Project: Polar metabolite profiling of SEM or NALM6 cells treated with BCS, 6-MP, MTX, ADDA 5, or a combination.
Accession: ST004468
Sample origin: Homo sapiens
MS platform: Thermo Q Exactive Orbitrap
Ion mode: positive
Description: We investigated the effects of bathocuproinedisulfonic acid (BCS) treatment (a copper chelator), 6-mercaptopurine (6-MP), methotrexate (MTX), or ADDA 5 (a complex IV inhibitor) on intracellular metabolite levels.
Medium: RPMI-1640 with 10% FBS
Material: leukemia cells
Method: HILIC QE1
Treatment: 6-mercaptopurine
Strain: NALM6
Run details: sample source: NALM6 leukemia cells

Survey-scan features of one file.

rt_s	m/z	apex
692	709.790	4.1e5
692	176.103	4.0e5
692	710.220	3.7e5
692	438.220	3.1e5
692	320.060	3.0e5
692	102.127	2.4e5
692	613.125	2.3e5
692	439.938	2.3e5
692	422.035	2.1e5
692	565.981	2.1e5
692	621.192	2.1e5
692	621.317	2.0e5
692	602.019	2.0e5
692	827.920	1.9e5
692	712.217	1.7e5
692	617.947	1.6e5
692	528.924	1.6e5
692	621.568	1.4e5
692	88.112	1.2e5
692	569.953	1.2e5
692	263.123	1.2e5
692	706.081	1.1e5
692	451.118	1.0e5
692	617.822	9.8e4
692	97.028	9.6e4
692	115.039	9.4e4
692	437.091	9.3e4
692	379.097	8.6e4
692	305.141	7.8e4
692	97.991	7.6e4
692	366.102	7.4e4
692	416.985	7.0e4
692	993.503	6.4e4
692	97.027	6.1e4
692	191.066	5.4e4
692	203.102	5.2e4
692	305.061	4.8e4
692	254.120	4.4e4
692	397.202	4.1e4
693	125.084	6.8e5
693	417.969	5.0e5
693	710.076	3.4e5
693	163.079	3.0e5
693	405.009	3.0e5
693	190.118	1.7e5
693	319.065	1.3e5
693	146.980	1.3e5
693	297.056	1.2e5
693	245.040	8.5e4
693	356.081	6.4e4
693	621.067	5.6e4
693	113.034	4.6e4
693	206.066	4.6e4
695	176.994	4.3e5
695	710.363	1.8e5
695	722.509	1.3e5
695	325.042	1.1e5
695	503.230	9.8e4
695	286.139	7.4e4
695	256.030	6.7e4
695	227.066	6.2e4
695	462.361	5.9e4
695	171.040	5.8e4
695	507.259	5.7e4
695	374.362	5.6e4
695	190.107	5.6e4
695	433.330	5.5e4
695	434.996	5.3e4
695	502.242	5.1e4
695	477.098	4.8e4
695	337.135	4.6e4
695	537.190	4.5e4
697	310.008	4.8e5
697	292.981	3.9e5
697	314.963	1.3e5
697	709.646	1.1e5
697	337.076	9.1e4
697	436.222	9.0e4
697	215.016	8.4e4
697	396.076	8.1e4
697	331.007	6.4e4
697	406.097	6.0e4
697	142.122	5.7e4
698	322.992	6.6e5
698	362.082	4.6e5
698	361.039	4.0e5
698	362.985	9.1e4
698	290.268	9.1e4
698	243.026	9.0e4
698	495.108	7.3e4
698	365.048	7.0e4
698	315.067	6.9e4
698	452.245	6.5e4
698	380.093	5.6e4
698	276.071	5.3e4
698	309.226	5.0e4
698	125.107	4.7e4
698	205.060	4.2e4
702	124.101	5.7e4
703	341.003	2.2e5
703	461.103	2.0e5
703	383.021	1.7e5
703	378.066	1.6e5
703	606.083	8.7e4
703	292.066	4.4e4
703	142.086	4.4e4
703	170.081	3.7e4
706	153.023	1.5e5
706	345.049	5.1e4
710	830.919	9.4e4
710	255.043	8.9e4
710	320.000	7.8e4
711	505.959	7.2e5
711	709.790	2.6e5
711	365.031	2.6e5
711	262.050	2.0e5
711	386.162	1.9e5
711	546.987	1.8e5
711	505.974	1.6e5
711	568.032	1.3e5
711	243.964	1.2e5
711	284.060	1.2e5
711	248.040	1.1e5
711	507.961	1.1e5
711	564.997	1.0e5
711	830.755	1.0e5
711	359.058	1.0e5
711	712.361	9.2e4
711	364.087	8.6e4
711	527.941	8.3e4
711	525.279	7.6e4
711	507.108	7.0e4
711	522.987	7.0e4
711	344.060	6.9e4
711	570.010	6.6e4
711	993.704	6.0e4
711	221.076	5.9e4
711	680.478	5.9e4
711	332.060	5.7e4
711	304.023	5.4e4
711	206.055	5.2e4
711	335.071	4.8e4
711	462.361	4.7e4
711	322.033	4.7e4
711	387.012	4.4e4
713	404.025	1.7e5
713	284.069	1.1e5
713	398.092	7.8e4
713	136.075	4.7e4
713	135.055	4.2e4
713	174.039	4.2e4
713	260.076	4.1e4
713	179.027	3.8e4
713	254.084	3.6e4
715	828.088	2.4e5
715	168.033	1.3e5
715	402.023	9.8e4
715	392.081	8.5e4
715	445.176	7.4e4
715	147.080	5.4e4
715	321.044	5.3e4
715	168.029	5.3e4
715	157.080	5.0e4
715	434.092	4.9e4
715	125.107	4.7e4
715	573.046	4.5e4
715	193.158	4.2e4
715	239.011	4.2e4
715	329.004	4.0e4
716	122.071	4.5e4
716	126.087	4.3e4
718	306.092	3.7e5
718	402.087	3.5e5
718	407.042	2.5e5
718	328.074	2.1e5
718	480.097	2.0e5
718	621.443	1.7e5
718	360.055	1.3e5
718	712.648	5.3e4
718	280.100	4.5e4
718	164.034	4.2e4
718	471.269	3.8e4
719	263.087	1.5e5
719	124.125	6.4e4
719	149.063	4.6e4
723	403.061	1.8e5
723	710.363	9.6e4
723	485.053	6.7e4
724	640.044	1.5e5
724	520.104	8.5e4
724	463.071	6.1e4
724	425.043	5.2e4
726	313.142	5.1e4
726	124.071	4.8e4
726	193.143	3.7e4
728	125.084	6.9e5
728	118.079	2.1e5
728	189.159	1.4e5
728	118.122	3.6e4
728	84.055	3.4e4
728	182.044	3.3e4
729	424.101	1.6e5
729	507.259	4.9e4
729	170.044	4.8e4
729	202.143	4.5e4
729	292.150	4.2e4
729	200.164	4.2e4
729	415.008	3.9e4
729	511.091	3.8e4
729	226.158	3.7e4
729	397.202	3.6e4
729	146.165	3.5e4
729	128.107	3.3e4
731	233.084	4.4e4
732	156.076	7.0e5
732	116.070	3.5e5
732	369.249	2.4e5
732	133.097	2.2e5
732	333.092	2.1e5
732	199.107	2.1e5
732	461.358	2.1e5
732	370.167	1.8e5
732	621.568	1.4e5
732	185.111	1.3e5
732	536.006	1.1e5
732	406.058	9.5e4
732	453.954	8.5e4
732	115.086	8.1e4
732	162.961	7.6e4
732	548.227	7.5e4
732	600.003	6.4e4
732	403.118	6.4e4
732	407.985	6.2e4
732	377.082	6.2e4
732	468.097	6.1e4
732	348.055	5.8e4
732	286.097	5.6e4
732	537.190	5.5e4
732	337.087	5.0e4
732	175.180	4.7e4
732	367.094	4.5e4
732	164.084	4.2e4
732	200.128	4.1e4
732	115.039	4.0e4
732	680.478	3.7e4
732	208.060	3.7e4
732	379.043	3.6e4
732	374.362	3.5e4
732	498.108	3.4e4
732	130.086	3.2e4
734	334.076	1.6e5
734	205.060	4.4e4
734	330.336	4.1e4
734	154.122	3.9e4
734	179.027	3.8e4
734	161.082	3.6e4
734	249.107	3.5e4
736	166.013	3.7e4
736	122.060	3.5e4
737	125.084	7.3e5
737	156.990	7.3e4
737	204.086	4.6e4
737	248.076	3.8e4
737	227.175	3.5e4
737	198.017	3.4e4
742	390.958	2.2e5
742	438.098	7.4e4
742	327.034	7.1e4
742	186.039	4.7e4
742	206.066	4.1e4
742	171.040	3.5e4
744	408.113	6.6e5
744	345.044	3.3e5
744	72.068	2.3e5
744	364.058	2.1e5
744	386.071	1.5e5
744	386.040	1.3e5
744	358.076	9.1e4
744	421.108	7.7e4
744	381.085	7.4e4
744	212.055	4.3e4
744	97.039	4.0e4
746	171.028	6.4e4
747	124.082	5.5e5
747	299.039	3.4e4
749	339.055	7.8e4
749	365.060	5.7e4
749	153.018	5.6e4
749	330.336	3.9e4
750	380.081	4.2e5
750	204.050	7.1e4
750	118.122	4.2e4
750	448.362	4.1e4
750	152.081	3.5e4
750	374.362	3.2e4
752	401.011	2.9e5
752	710.076	1.5e5
752	317.049	1.1e5
752	409.116	1.1e5
752	439.223	7.5e4
752	191.139	4.9e4
752	161.092	4.6e4
752	123.091	3.8e4
752	100.076	3.5e4
752	168.069	3.3e4
754	523.997	6.7e5
754	563.976	1.5e5
754	545.963	1.4e5
754	230.113	1.2e5
754	828.253	7.0e4
754	828.088	7.0e4
754	513.119	6.3e4
754	356.081	6.0e4
754	227.102	4.9e4
754	179.045	4.5e4
754	194.044	4.3e4
754	170.081	4.2e4
754	286.055	4.1e4
755	347.071	5.8e5
755	124.083	3.0e5
755	439.043	2.2e5
755	338.156	1.0e5
755	497.096	9.6e4
755	369.053	9.5e4
755	405.009	8.3e4
755	710.220	8.2e4
755	412.940	8.0e4
755	586.992	7.6e4
755	598.066	5.9e4
755	97.028	5.4e4
755	505.959	5.4e4
755	361.037	4.9e4
755	621.568	4.8e4
755	130.086	4.4e4
755	205.060	3.6e4
755	164.082	3.4e4
757	152.056	1.1e5
757	254.084	5.1e4
757	545.981	4.2e4
759	125.084	5.4e5
759	124.050	1.3e5
760	124.073	4.3e4
760	172.060	3.4e4
764	279.101	3.4e4
765	366.066	3.7e5
765	403.007	1.8e5
765	371.021	1.7e5
765	709.791	1.1e5
765	503.229	9.5e4
765	169.017	9.4e4
765	243.157	8.8e4
765	214.118	8.1e4
765	331.029	7.9e4
765	444.031	5.8e4
765	278.134	5.7e4
765	485.219	5.2e4
765	128.107	5.1e4
765	424.989	4.8e4
765	192.138	4.7e4
765	393.003	4.6e4
765	434.092	3.5e4
767	161.128	1.6e5
767	144.102	1.1e5
767	410.373	1.1e5
767	302.243	9.7e4
767	621.317	7.9e4
767	368.163	6.6e4
767	499.986	5.7e4
767	198.185	5.6e4
767	474.084	5.0e4
767	595.243	4.8e4
767	221.076	4.7e4
767	828.086	4.5e4
767	537.036	4.5e4
767	452.102	4.5e4
767	308.167	4.3e4
767	760.582	4.3e4
767	158.081	4.0e4
767	282.115	3.9e4
767	175.180	3.8e4
767	244.088	3.6e4
768	124.082	3.6e5
768	200.128	4.1e4
768	97.039	3.9e4
770	330.336	5.6e4
770	224.055	4.2e4
770	397.201	4.0e4
770	502.242	3.9e4
770	145.170	3.8e4
770	186.148	3.7e4
770	371.170	3.3e4
772	204.086	3.8e4
773	455.080	1.4e5
773	259.139	5.2e4
773	280.099	5.2e4
773	313.117	4.9e4
773	525.082	4.5e4
773	174.112	4.3e4
773	171.047	3.8e4
773	127.086	3.5e4
